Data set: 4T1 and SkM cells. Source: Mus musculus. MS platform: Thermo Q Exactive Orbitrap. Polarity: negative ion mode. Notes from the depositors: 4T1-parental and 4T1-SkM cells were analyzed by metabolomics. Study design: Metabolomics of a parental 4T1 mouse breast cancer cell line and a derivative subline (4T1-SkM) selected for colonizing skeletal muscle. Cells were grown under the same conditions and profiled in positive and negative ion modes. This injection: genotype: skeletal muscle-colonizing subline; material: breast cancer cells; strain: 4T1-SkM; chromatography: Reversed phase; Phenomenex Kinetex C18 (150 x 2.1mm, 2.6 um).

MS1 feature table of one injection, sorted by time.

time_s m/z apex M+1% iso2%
127 612.331 2.6e3 - -
127 345.283 2.7e3 - -
128 225.149 2.6e4 - -
128 521.171 2.0e4 - -
128 281.212 1.6e4 - -
128 313.079 5.5e4 - -
128 155.873 7.4e3 - -
128 299.223 5.2e3 - -
128 422.303 3.6e3 - -
128 307.202 3.1e3 - -
128 431.177 3.1e3 - -
128 381.240 2.5e3 - -
128 501.215 2.4e3 - -
128 95.551 2.0e3 - -
128 329.233 1.9e3 - -
129 315.254 8.6e3 - -
130 501.435 4.2e4 35 -
130 477.344 1.0e4 - -
130 521.394 8.3e3 - -
130 447.236 2.4e3 - -
130 147.030 2.1e4 - -
130 122.035 2.0e4 - -
130 155.035 1.5e4 - -
130 141.019 1.5e4 - -
130 170.046 1.1e4 - -
130 819.518 1.1e4 39 -
130 143.035 9.7e3 - -
130 118.003 7.9e3 - -
130 146.035 7.2e3 - -
130 119.024 7.2e3 - -
130 196.062 6.6e3 - -
130 128.012 6.1e3 - -
130 183.138 5.1e3 - -
130 121.039 4.5e3 - -
130 239.165 3.5e3 - -
130 165.077 3.0e3 - -
130 182.921 2.0e3 - -
131 136.890 8.3e4 - -
131 90.008 5.6e4 - -
131 92.024 4.6e4 - -
131 295.228 4.5e4 - -
131 132.056 3.5e4 - -
131 135.894 3.1e4 - -
131 157.051 2.6e4 - -
131 116.024 2.1e4 - -
131 108.019 2.0e4 - -
131 93.008 2.0e4 - -
131 91.029 1.8e4 - -
131 313.239 1.8e4 - -
131 117.019 1.6e4 - -
131 184.062 1.2e4 - -
131 158.046 1.1e4 - -
131 137.891 1.0e4 - -
131 161.046 9.8e3 - -
131 367.225 9.6e3 - -
131 150.066 8.8e3 - -
131 182.046 8.8e3 - -
131 429.213 8.8e3 - -
131 110.035 8.2e3 - -
131 213.089 8.0e3 - -
131 146.071 7.0e3 - -
131 94.003 6.1e3 - -
131 200.094 6.1e3 - -
131 142.040 6.0e3 - -
131 611.404 6.0e3 - -
131 344.173 5.2e3 - -
131 189.077 4.5e3 - -
131 186.041 4.3e3 - -
131 211.073 4.2e3 - -
131 138.030 3.5e3 - -
131 424.273 2.7e3 - -
131 199.073 2.6e3 - -
131 653.358 2.6e3 - -
131 417.173 2.6e3 - -
131 614.358 2.4e3 - -
131 399.251 2.3e3 - -
131 663.488 1.9e3 - -
131 319.228 4.5e4 - -
131 271.228 2.8e4 - -
131 498.263 2.0e4 27 -
131 237.089 4.1e3 - -
131 405.286 2.7e3 - -
131 417.304 2.3e3 - -
132 221.154 2.7e4 - -
132 269.212 2.3e4 16 -
132 248.080 2.2e4 - -
132 396.348 4.0e3 - -
132 345.244 1.2e4 - -
133 185.118 2.2e3 - -
133 389.099 2.1e3 - -
133 197.154 5.8e3 - -
133 441.216 2.3e3 - -
134 321.244 9.0e3 - -
134 149.993 2.8e3 - -
134 131.035 8.3e4 - -
134 185.154 7.7e4 - -
134 108.019 5.2e4 - -
134 122.035 4.7e4 - -
134 116.024 4.6e4 - -
134 93.008 4.5e4 - -
